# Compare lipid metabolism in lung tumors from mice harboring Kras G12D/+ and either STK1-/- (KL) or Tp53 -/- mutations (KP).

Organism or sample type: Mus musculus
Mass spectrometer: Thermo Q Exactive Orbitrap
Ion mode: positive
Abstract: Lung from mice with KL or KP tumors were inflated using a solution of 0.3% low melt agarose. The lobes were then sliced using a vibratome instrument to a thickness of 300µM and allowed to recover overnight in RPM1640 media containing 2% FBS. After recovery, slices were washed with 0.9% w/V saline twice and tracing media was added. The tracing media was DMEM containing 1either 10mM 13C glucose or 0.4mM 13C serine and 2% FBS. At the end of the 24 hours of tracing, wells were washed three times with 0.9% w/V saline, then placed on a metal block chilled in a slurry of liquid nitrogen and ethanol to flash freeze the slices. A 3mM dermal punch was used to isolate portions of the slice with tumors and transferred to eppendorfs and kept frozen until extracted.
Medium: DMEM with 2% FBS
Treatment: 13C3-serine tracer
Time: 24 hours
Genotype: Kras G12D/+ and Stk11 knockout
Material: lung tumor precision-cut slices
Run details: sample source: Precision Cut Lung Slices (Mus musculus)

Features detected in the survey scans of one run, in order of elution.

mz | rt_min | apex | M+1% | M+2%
595.472 | 12.35 | 1.0e6 | - | -
828.783 | 12.35 | 1.0e6 | - | -
1577.172 | 12.35 | 8.3e5 | - | -
1582.121 | 12.35 | 7.5e5 | 112 | -
1626.145 | 12.36 | 4.6e6 | 107 | 56
1580.198 | 12.36 | 3.8e6 | 75 | -
1604.200 | 12.36 | 3.2e6 | 103 | 54
1544.104 | 12.36 | 3.1e6 | 103 | 51
767.686 | 12.36 | 3.1e6 | 54 | 23
651.535 | 12.36 | 2.5e6 | - | -
1529.129 | 12.36 | 2.5e6 | - | -
1542.089 | 12.36 | 2.4e6 | 78 | -
745.621 | 12.36 | 2.2e6 | 54 | -
1539.153 | 12.36 | 1.7e6 | - | -
1593.166 | 12.36 | 1.7e6 | - | -
778.564 | 12.36 | 1.7e6 | - | -
1582.171 | 12.36 | 1.6e6 | - | -
773.614 | 12.36 | 1.6e6 | - | -
812.543 | 12.36 | 1.5e6 | 56 | -
800.558 | 12.36 | 1.4e6 | 76 | -
1540.131 | 12.36 | 1.2e6 | 119 | -
772.697 | 12.36 | 8.2e5 | - | -
1526.113 | 12.37 | 4.4e6 | 115 | 87
1584.097 | 12.37 | 3.8e6 | 121 | 78
1518.087 | 12.37 | 3.4e6 | 84 | 56
1516.074 | 12.37 | 2.2e6 | 80 | -
828.610 | 12.37 | 1.6e6 | - | -
802.625 | 12.37 | 1.6e6 | - | -
910.632 | 12.37 | 9.2e5 | - | -
1540.075 | 12.37 | 9.2e5 | - | -
1510.081 | 12.37 | 8.1e5 | - | -
614.486 | 12.37 | 8.0e5 | - | -
762.543 | 12.38 | 7.8e6 | 50 | 14
814.534 | 12.38 | 2.6e6 | 54 | -
652.537 | 12.38 | 1.9e6 | - | -
776.616 | 12.38 | 1.5e6 | 66 | -
1618.176 | 12.38 | 1.2e6 | - | -
1613.225 | 12.38 | 9.4e5 | 88 | -
1505.128 | 12.38 | 8.3e5 | - | -
783.609 | 12.38 | 8.2e5 | - | -
832.582 | 12.38 | 5.8e6 | 52 | -
1616.161 | 12.38 | 9.7e5 | - | -
652.517 | 12.38 | 8.6e5 | - | -
1558.177 | 12.39 | 4.9e6 | 84 | 58
1562.150 | 12.39 | 3.4e6 | 83 | 36
780.589 | 12.39 | 2.5e6 | 59 | -
1538.148 | 12.39 | 2.5e6 | - | -
822.627 | 12.39 | 1.6e6 | - | -
1516.128 | 12.39 | 1.4e6 | - | -
1582.208 | 12.39 | 1.1e6 | - | -
551.503 | 12.39 | 9.0e5 | - | -
1493.077 | 12.40 | 1.6e6 | - | -
1311.850 | 12.40 | 1.0e6 | 98 | -
1560.096 | 12.41 | 5.8e6 | 110 | 58
1552.170 | 12.41 | 5.2e6 | 89 | -
1466.151 | 12.41 | 4.0e6 | - | -
860.616 | 12.41 | 3.9e6 | 52 | -
1504.125 | 12.41 | 2.9e6 | - | -
1337.867 | 12.41 | 2.8e6 | 89 | -
1488.173 | 12.41 | 1.9e6 | - | -
840.573 | 12.41 | 7.1e5 | - | -
606.509 | 12.42 | 5.4e6 | - | -
1534.177 | 12.42 | 3.6e6 | 94 | -
806.606 | 12.42 | 1.8e6 | - | -
1517.133 | 12.42 | 1.5e6 | - | -
1525.139 | 12.42 | 1.1e6 | - | -
1595.244 | 12.42 | 9.2e5 | - | -
627.534 | 12.43 | 6.7e6 | 56 | 12
1492.073 | 12.43 | 2.2e6 | - | -
571.472 | 12.43 | 1.4e6 | - | -
1476.136 | 12.43 | 1.2e6 | - | -
1442.096 | 12.43 | 1.2e6 | 88 | -
1445.115 | 12.43 | 1.2e6 | - | -
1494.088 | 12.44 | 3.8e6 | 72 | -
1502.113 | 12.44 | 3.5e6 | 93 | -
1489.177 | 12.44 | 1.6e6 | - | -
603.512 | 12.44 | 6.7e5 | - | -
1467.155 | 12.45 | 3.8e6 | 36 | 29
790.536 | 12.45 | 3.6e6 | 53 | -
607.513 | 12.45 | 2.9e6 | 22 | -
1532.149 | 12.45 | 2.2e6 | - | -
589.483 | 12.45 | 1.4e6 | 50 | -
627.512 | 12.45 | 1.1e6 | - | -
824.556 | 12.45 | 5.9e5 | - | -
1462.121 | 12.45 | 6.2e6 | 103 | -
603.534 | 12.45 | 3.0e6 | 55 | -
807.609 | 12.45 | 1.1e6 | - | -
1450.121 | 12.45 | 1.1e6 | 88 | -
1527.222 | 12.45 | 9.0e5 | - | -
1468.072 | 12.45 | 8.2e5 | - | -
543.545 | 12.45 | 6.3e5 | - | -
1444.073 | 12.46 | 2.0e6 | 91 | -
764.676 | 12.46 | 1.7e6 | - | -
1394.095 | 12.46 | 1.4e6 | - | -
741.561 | 12.47 | 2.7e6 | - | -
1420.074 | 12.47 | 1.1e6 | 81 | -
818.569 | 12.47 | 1.1e6 | - | -
730.564 | 12.47 | 1.0e6 | - | -
887.636 | 12.47 | 9.2e5 | - | -
784.641 | 12.47 | 8.3e5 | - | -
657.528 | 12.48 | 5.8e6 | 23 | -
1464.131 | 12.48 | 5.1e6 | 83 | -
714.544 | 12.48 | 1.5e6 | 54 | -
565.482 | 12.48 | 1.3e6 | - | -
551.503 | 12.48 | 7.2e5 | - | -
728.560 | 12.49 | 7.2e6 | - | -
1395.098 | 12.49 | 1.2e6 | 129 | -
844.585 | 12.49 | 1.1e6 | - | -
1648.221 | 12.49 | 9.4e5 | - | -
621.488 | 12.49 | 9.2e5 | - | -
538.539 | 12.49 | 8.5e5 | - | -
587.464 | 12.49 | 6.3e5 | - | -
811.658 | 12.50 | 6.8e6 | - | -
782.606 | 12.50 | 4.7e6 | 43 | 13
639.498 | 12.50 | 1.4e6 | 54 | -
1444.111 | 12.50 | 1.4e6 | - | -
1448.134 | 12.50 | 1.0e6 | - | -
773.704 | 12.50 | 7.4e5 | - | -
1539.199 | 12.50 | 6.7e5 | - | -
740.557 | 12.51 | 6.2e6 | - | -
758.605 | 12.51 | 3.2e6 | - | -
756.552 | 12.51 | 2.6e6 | - | -
1494.188 | 12.51 | 2.2e6 | - | -
1502.153 | 12.51 | 1.1e6 | - | -
1509.108 | 12.51 | 7.0e5 | - | -
829.678 | 12.52 | 4.8e6 | - | -
1554.188 | 12.52 | 4.2e6 | 114 | -
1499.214 | 12.52 | 3.7e6 | 100 | 51
537.535 | 12.52 | 2.1e6 | - | -
1497.199 | 12.52 | 1.5e6 | 100 | -
1528.127 | 12.52 | 1.4e6 | 88 | -
1569.166 | 12.52 | 1.2e6 | - | -
1566.229 | 12.52 | 1.0e6 | - | -
1493.171 | 12.52 | 9.9e5 | - | -
674.512 | 12.52 | 9.8e5 | - | -
1606.170 | 12.52 | 9.7e5 | - | -
1561.198 | 12.52 | 9.3e5 | - | -
858.599 | 12.52 | 8.7e5 | - | -
1568.161 | 12.52 | 7.2e5 | - | -
1512.137 | 12.52 | 2.7e6 | 97 | -
1456.159 | 12.53 | 6.5e6 | 36 | 11
1532.195 | 12.53 | 6.3e6 | - | -
839.625 | 12.53 | 3.0e6 | - | -
1495.190 | 12.53 | 2.1e6 | - | -
1549.230 | 12.53 | 1.2e6 | - | -
1516.203 | 12.53 | 1.1e6 | - | -
653.551 | 12.53 | 1.1e6 | - | -
816.551 | 12.53 | 9.9e5 | - | -
950.817 | 12.53 | 6.8e5 | - | -
764.559 | 12.54 | 3.2e6 | 63 | -
684.203 | 12.54 | 3.1e6 | - | -
778.625 | 12.54 | 2.5e6 | - | -
1462.161 | 12.54 | 2.4e6 | 115 | -
830.682 | 12.54 | 2.2e6 | - | -
970.719 | 12.54 | 1.4e6 | - | -
839.557 | 12.54 | 9.8e5 | - | -
1591.235 | 12.54 | 7.4e5 | - | -
850.653 | 12.54 | 6.6e5 | - | -
759.609 | 12.55 | 1.3e6 | - | -
771.637 | 12.55 | 1.2e6 | - | -
1565.218 | 12.55 | 1.1e6 | - | -
713.515 | 12.55 | 1.1e6 | 66 | -
1378.064 | 12.55 | 8.3e5 | - | -
1464.174 | 12.56 | 7.8e6 | 90 | -
1422.126 | 12.56 | 6.7e6 | 82 | 33
1470.089 | 12.56 | 4.1e6 | 89 | 55
1436.105 | 12.56 | 3.4e6 | - | -
1496.103 | 12.56 | 3.0e6 | 92 | 58
1514.192 | 12.56 | 2.4e6 | 82 | -
1446.129 | 12.56 | 2.4e6 | 87 | -
1420.112 | 12.56 | 2.1e6 | 97 | -
822.627 | 12.56 | 1.5e6 | - | -
782.640 | 12.56 | 1.3e6 | - | -
840.575 | 12.56 | 1.3e6 | - | -
828.642 | 12.56 | 1.2e6 | - | -
1550.234 | 12.56 | 1.0e6 | - | -
788.544 | 12.56 | 9.0e5 | - | -
1513.186 | 12.56 | 9.0e5 | - | -
1540.160 | 12.56 | 8.7e5 | - | -
1452.081 | 12.56 | 8.0e5 | 89 | -
778.575 | 12.57 | 3.3e6 | 73 | -
597.487 | 12.57 | 2.1e6 | 42 | -
1446.086 | 12.57 | 1.9e6 | 90 | 47
661.613 | 12.57 | 1.7e6 | 43 | -
685.204 | 12.57 | 1.6e6 | - | -
1426.064 | 12.57 | 1.5e6 | 87 | -
808.621 | 12.57 | 1.2e6 | - | -
777.609 | 12.57 | 9.3e5 | - | -
1525.227 | 12.57 | 9.3e5 | - | -
1434.089 | 12.57 | 7.6e5 | - | -
684.531 | 12.57 | 7.2e5 | - | -
615.498 | 12.58 | 4.1e6 | 45 | -
1581.205 | 12.58 | 1.6e6 | - | -
831.695 | 12.58 | 1.5e6 | 68 | -
1521.108 | 12.58 | 1.2e6 | - | -
1485.108 | 12.58 | 8.4e5 | - | -
687.628 | 12.58 | 7.3e5 | - | -
797.653 | 12.59 | 5.2e6 | 59 | -
561.524 | 12.59 | 4.5e6 | 52 | -
1437.108 | 12.59 | 3.1e6 | 53 | 28
1472.142 | 12.59 | 1.9e6 | 114 | -
1540.206 | 12.59 | 1.8e6 | 63 | -
886.632 | 12.59 | 1.6e6 | - | -
1527.156 | 12.59 | 1.2e6 | - | -
1471.133 | 12.59 | 9.2e5 | - | -
1425.139 | 12.59 | 8.4e5 | - | -
1538.191 | 12.59 | 7.8e5 | - | -
1533.201 | 12.59 | 4.8e6 | - | -
540.503 | 12.59 | 4.4e6 | 32 | -
535.472 | 12.59 | 1.5e6 | 44 | -
1428.077 | 12.59 | 1.4e6 | 78 | 60
1497.152 | 12.59 | 1.3e6 | - | -
570.509 | 12.59 | 1.0e6 | - | -
1476.080 | 12.59 | 8.6e5 | 125 | -
1451.068 | 12.59 | 7.9e5 | - | -
1313.866 | 12.59 | 7.7e5 | 108 | -
1461.109 | 12.59 | 6.5e5 | - | -
1448.142 | 12.60 | 4.1e6 | 82 | 59
1490.190 | 12.60 | 3.2e6 | 86 | -
575.540 | 12.60 | 3.0e6 | 37 | -
612.543 | 12.60 | 9.3e5 | - | -
711.495 | 12.60 | 9.0e5 | - | -
816.589 | 12.60 | 7.7e5 | - | -
910.822 | 12.60 | 7.1e5 | - | -
731.605 | 12.60 | 6.2e5 | - | -
862.632 | 12.61 | 7.7e6 | 52 | -
1492.204 | 12.61 | 6.6e6 | 97 | 38
1407.096 | 12.61 | 3.2e6 | 62 | -
591.498 | 12.61 | 2.9e6 | - | -
1473.105 | 12.61 | 2.2e6 | 53 | -
928.833 | 12.61 | 1.6e6 | 69 | -
1553.170 | 12.61 | 7.6e5 | - | -
799.659 | 12.61 | 7.3e5 | - | -
981.864 | 12.61 | 6.0e5 | - | -
1457.112 | 12.62 | 3.6e6 | 41 | -
689.514 | 12.62 | 3.4e6 | 39 | -
1498.163 | 12.62 | 3.3e6 | 78 | 41
1478.095 | 12.62 | 3.0e6 | - | -
1522.115 | 12.62 | 1.2e6 | - | -
723.511 | 12.62 | 6.3e5 | - | -
951.821 | 12.62 | 6.0e5 | - | -
848.616 | 12.63 | 4.6e6 | 53 | -
563.540 | 12.63 | 3.5e6 | 37 | -
756.634 | 12.63 | 1.9e6 | 68 | -
1496.146 | 12.63 | 1.7e6 | - | -
762.646 | 12.63 | 1.3e6 | - | -
1524.129 | 12.63 | 1.0e6 | - | -
1474.154 | 12.63 | 9.4e5 | - | -
1626.233 | 12.63 | 8.5e5 | - | -
1562.151 | 12.63 | 8.2e5 | 109 | -
613.480 | 12.63 | 8.0e5 | - | -
1545.109 | 12.63 | 7.6e5 | - | -
598.541 | 12.63 | 7.0e5 | - | -
733.621 | 12.63 | 5.9e5 | - | -
1342.927 | 12.64 | 3.0e6 | 110 | 50
846.637 | 12.64 | 1.4e6 | 51 | -
510.524 | 12.64 | 1.2e6 | - | -
671.504 | 12.64 | 1.0e6 | - | -
1517.211 | 12.64 | 9.2e5 | - | -
672.506 | 12.64 | 7.8e5 | - | -
577.519 | 12.64 | 7.3e5 | - | -
1564.208 | 12.64 | 7.0e5 | - | -
845.608 | 12.64 | 6.1e5 | - | -
779.567 | 12.65 | 3.5e6 | - | -
1479.100 | 12.65 | 3.1e6 | 120 | -
1542.219 | 12.65 | 2.4e6 | 92 | 34
1553.115 | 12.65 | 2.1e6 | - | -
1588.167 | 12.65 | 1.4e6 | 113 | 67
1501.175 | 12.65 | 9.7e5 | - | -
1536.134 | 12.65 | 9.4e5 | 98 | -
1108.773 | 12.65 | 8.0e5 | - | -
1365.995 | 12.65 | 6.7e5 | - | -
835.668 | 12.65 | 3.1e6 | 55 | 22
730.564 | 12.65 | 3.1e6 | - | -
798.541 | 12.65 | 2.8e6 | 50 | -
1482.120 | 12.65 | 1.8e6 | - | -
644.525 | 12.65 | 1.8e6 | 59 | -
607.391 | 12.65 | 1.7e6 | 39 | -
773.578 | 12.65 | 1.6e6 | - | -
1510.122 | 12.65 | 1.4e6 | - | -
1546.119 | 12.65 | 1.3e6 | 74 | -
685.435 | 12.65 | 1.3e6 | 68 | -
1409.111 | 12.65 | 1.2e6 | - | -
1459.127 | 12.65 | 1.1e6 | - | -
629.551 | 12.65 | 9.2e5 | - | -
1340.886 | 12.65 | 7.9e5 | - | -
1475.121 | 12.65 | 7.3e5 | - | -
1608.230 | 12.66 | 1.3e6 | 99 | -
1625.229 | 12.66 | 1.0e6 | - | -
1606.215 | 12.66 | 9.0e5 | 85 | -
781.619 | 12.66 | 6.8e5 | - | -
624.236 | 12.66 | 6.6e5 | - | -
815.695 | 12.66 | 6.0e5 | - | -
1558.213 | 12.67 | 5.8e6 | 97 | -
524.540 | 12.67 | 4.1e6 | 29 | -
1549.197 | 12.67 | 2.3e6 | - | -
1552.112 | 12.67 | 2.0e6 | - | -
1554.121 | 12.67 | 1.1e6 | - | -
1431.098 | 12.67 | 9.1e5 | 87 | 72
665.514 | 12.68 | 7.4e6 | 42 | 13
548.540 | 12.68 | 7.4e6 | 42 | 13
566.551 | 12.68 | 5.9e6 | 42 | 11
1538.153 | 12.68 | 5.7e6 | 87 | -
613.556 | 12.68 | 1.2e6 | - | -
1134.788 | 12.68 | 1.1e6 | 90 | -
844.605 | 12.68 | 1.1e6 | - | -
959.874 | 12.68 | 6.5e5 | - | -
1574.210 | 12.69 | 6.0e6 | 87 | 52
1496.163 | 12.69 | 5.7e6 | 88 | -
825.620 | 12.69 | 4.1e6 | - | -
1517.168 | 12.69 | 3.1e6 | - | -
1464.135 | 12.69 | 2.9e6 | 84 | 84
616.501 | 12.69 | 2.0e6 | - | -
687.496 | 12.69 | 1.7e6 | 39 | -
736.612 | 12.69 | 1.1e6 | - | -
1521.231 | 12.69 | 1.1e6 | - | -
1548.130 | 12.69 | 6.9e5 | - | -
1586.215 | 12.69 | 6.8e5 | - | -
1482.182 | 12.70 | 4.8e6 | 82 | 34
1528.112 | 12.70 | 2.7e6 | 92 | -
647.503 | 12.70 | 2.5e6 | 55 | -
822.658 | 12.70 | 9.3e5 | 52 | -
1562.212 | 12.70 | 8.0e5 | - | -
1555.130 | 12.70 | 6.9e5 | - | -
964.782 | 12.70 | 6.0e5 | - | -
816.588 | 12.71 | 7.6e5 | - | -
824.616 | 12.72 | 7.8e6 | - | -
1548.192 | 12.72 | 2.3e6 | - | -
611.540 | 12.72 | 2.1e6 | - | -
889.651 | 12.72 | 1.0e6 | - | -
1523.122 | 12.72 | 8.9e5 | - | -
1582.216 | 12.72 | 3.1e6 | 92 | -
1492.163 | 12.72 | 2.1e6 | - | -
687.629 | 12.72 | 1.7e6 | 69 | -
592.502 | 12.72 | 1.3e6 | - | -
936.750 | 12.72 | 8.6e5 | 67 | -
1557.157 | 12.72 | 5.9e5 | - | -
1504.111 | 12.73 | 7.1e6 | 89 | 56
774.541 | 12.73 | 4.8e6 | 58 | -
1540.166 | 12.73 | 4.4e6 | - | -
1530.125 | 12.73 | 3.7e6 | 67 | 35
1534.215 | 12.73 | 3.2e6 | 84 | 40
876.669 | 12.73 | 1.2e6 | 57 | -
800.557 | 12.74 | 2.5e6 | 63 | -
802.574 | 12.74 | 2.3e6 | 67 | -
555.477 | 12.74 | 2.2e6 | 40 | -
857.711 | 12.74 | 1.6e6 | 59 | -
841.701 | 12.74 | 9.0e5 | - | -
1481.115 | 12.75 | 2.7e6 | - | -
1600.225 | 12.75 | 2.5e6 | - | -
620.525 | 12.75 | 1.4e6 | 38 | -
1602.236 | 12.75 | 1.2e6 | - | -
791.613 | 12.75 | 1.1e6 | - | -
612.543 | 12.75 | 1.0e6 | - | -
613.481 | 12.75 | 6.1e5 | - | -
732.591 | 12.76 | 7.4e6 | 46 | -
563.465 | 12.76 | 5.2e6 | 45 | -
623.503 | 12.76 | 3.5e6 | 50 | -
1490.152 | 12.76 | 2.6e6 | 77 | -
1483.131 | 12.76 | 1.2e6 | - | -
579.438 | 12.76 | 9.5e5 | - | -
1103.941 | 12.76 | 9.1e5 | - | -
1493.170 | 12.76 | 8.6e5 | - | -
587.540 | 12.76 | 8.5e5 | - | -
618.567 | 12.76 | 6.7e5 | - | -
960.877 | 12.76 | 6.0e5 | - | -
599.610 | 12.77 | 7.2e6 | 45 | -
581.600 | 12.77 | 7.1e6 | 42 | 10
781.595 | 12.77 | 3.4e6 | - | -
663.496 | 12.77 | 2.1e6 | 53 | -
661.550 | 12.77 | 1.0e6 | - | -
764.676 | 12.77 | 9.6e5 | - | -
583.530 | 12.77 | 9.0e5 | - | -
670.540 | 12.77 | 8.8e5 | - | -
842.603 | 12.77 | 7.2e5 | - | -
839.555 | 12.77 | 6.7e5 | - | -
716.595 | 12.77 | 6.4e5 | - | -
824.643 | 12.78 | 2.8e6 | - | -
596.525 | 12.78 | 2.5e6 | 49 | -
1601.229 | 12.78 | 2.1e6 | - | -
1547.247 | 12.78 | 1.4e6 | 99 | -
1508.160 | 12.78 | 8.7e5 | - | -
870.622 | 12.78 | 7.7e5 | - | -
757.708 | 12.79 | 4.8e6 | 53 | 19
1541.171 | 12.79 | 4.1e6 | - | -
1498.122 | 12.79 | 2.1e6 | 93 | -
807.635 | 12.79 | 1.7e6 | 55 | -
561.488 | 12.79 | 1.5e6 | - | -
1508.130 | 12.79 | 1.4e6 | - | -
613.556 | 12.79 | 1.3e6 | - | -
983.874 | 12.79 | 7.9e5 | - | -
782.650 | 12.79 | 7.3e5 | - | -
1538.204 | 12.79 | 6.8e5 | - | -
1634.249 | 12.79 | 6.8e5 | - | -
1518.179 | 12.79 | 1.8e6 | - | -
846.638 | 12.79 | 1.7e6 | 50 | -
639.496 | 12.79 | 1.5e6 | 59 | -
850.631 | 12.79 | 1.5e6 | 54 | -
1474.120 | 12.79 | 1.4e6 | 52 | 45
933.850 | 12.79 | 8.4e5 | - | -
